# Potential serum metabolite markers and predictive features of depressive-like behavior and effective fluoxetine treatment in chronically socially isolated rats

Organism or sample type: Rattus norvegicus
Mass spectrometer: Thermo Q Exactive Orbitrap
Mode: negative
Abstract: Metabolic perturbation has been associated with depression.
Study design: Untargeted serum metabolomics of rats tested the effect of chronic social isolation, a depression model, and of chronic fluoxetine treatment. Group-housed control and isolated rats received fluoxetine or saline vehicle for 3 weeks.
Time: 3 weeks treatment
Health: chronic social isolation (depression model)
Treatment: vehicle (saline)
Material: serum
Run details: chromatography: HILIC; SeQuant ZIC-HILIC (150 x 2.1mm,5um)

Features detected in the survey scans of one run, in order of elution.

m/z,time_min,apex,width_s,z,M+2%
129.057,30.03,1.5e5,69,-,-
89.002,30.03,2.8e4,44,-,-
87.009,30.09,4.5e5,14,-,-
150.888,30.09,1.0e4,197,-,-
91.004,30.15,4.2e5,55,-,-
86.000,30.15,3.3e5,90,-,-
126.937,30.15,2.4e5,59,-,-
116.908,30.15,2.0e5,38,-,-
118.905,30.15,1.9e5,44,-,-
128.934,30.15,1.5e5,14,-,-
75.009,30.15,1.4e5,55,-,-
134.896,30.15,1.4e5,27,-,-
83.025,30.15,1.2e5,17,-,-
66.010,30.15,1.2e5,34,-,-
96.010,30.15,6.6e4,423,-,-
120.903,30.15,6.3e4,138,-,-
138.032,30.15,4.3e4,48,1,-
89.004,30.15,1.5e4,31,-,-
121.945,30.21,8.8e4,154,-,-
115.922,30.21,8.6e4,17,-,-
90.028,30.26,4.0e5,14,-,-
87.009,30.26,3.8e5,24,-,-
118.906,30.32,1.3e5,27,-,-
89.034,30.32,1.6e4,44,-,-
92.929,30.38,1.7e5,245,-,-
94.926,30.44,1.1e5,109,-,-
89.003,30.44,2.4e4,24,-,-
92.035,30.49,1.8e5,21,-,-
152.885,30.49,1.1e4,217,-,-
91.029,30.55,7.4e4,52,-,-
75.009,30.61,1.0e5,28,-,-
66.010,30.61,9.5e4,14,1,-
90.028,30.67,3.7e5,31,-,-
89.028,30.67,8.6e4,24,-,-
89.047,30.67,2.5e4,17,-,-
89.034,30.67,1.7e4,24,-,-
89.002,30.67,1.7e4,21,-,-
134.896,30.72,1.5e5,52,-,-
132.869,30.72,1.5e5,52,-,-
94.926,30.84,1.2e5,31,-,-
126.937,30.96,2.0e5,21,-,-
92.035,30.96,1.9e5,38,-,-
89.048,31.02,2.0e4,38,-,-
132.869,31.13,1.5e5,24,-,-
115.922,31.13,1.0e5,56,-,-
126.937,31.19,2.0e5,94,-,-
75.009,31.19,1.1e5,31,-,-
129.057,31.19,1.1e5,98,-,-
87.009,31.25,3.2e5,28,-,-
138.032,31.31,4.1e4,84,1,-
86.000,31.36,2.7e5,25,-,-
116.908,31.36,1.7e5,77,-,-
66.010,31.36,9.6e4,45,-,-
115.922,31.42,1.1e5,21,-,-
92.035,31.54,1.7e5,25,-,-
134.896,31.60,1.5e5,59,-,-
132.869,31.66,1.6e5,21,-,-
96.010,31.66,5.9e4,21,-,-
91.004,31.71,3.2e5,14,-,-
86.000,31.71,2.7e5,28,-,-
116.909,31.71,1.6e5,21,1,-
83.026,31.71,1.0e5,56,-,-
66.010,31.71,9.0e4,21,-,-
73.971,31.77,4.1e4,32,-,-
116.908,31.89,1.8e5,39,-,-
118.905,31.89,1.7e5,60,-,-
94.926,31.89,8.8e4,32,-,-
91.004,31.95,3.1e5,53,-,-
89.047,32.01,1.8e4,35,-,-
75.009,32.07,1.0e5,56,-,-
103.041,32.07,7.2e4,35,-,-
66.010,32.18,9.4e4,28,-,-
86.000,32.24,2.7e5,14,1,-
134.896,32.30,9.2e4,21,-,-
89.017,32.30,1.1e4,31,-,-
144.925,32.36,6.4e4,170,-,-
138.032,32.36,3.5e4,46,-,-
137.026,32.36,2.1e4,14,-,-
89.047,32.36,2.0e4,49,-,-
75.009,32.42,1.1e5,39,-,-
125.930,32.42,2.6e4,181,-,-
89.046,32.47,8.6e3,25,-,-
137.026,32.59,1.9e4,18,-,-
137.026,32.83,1.8e4,14,-,-
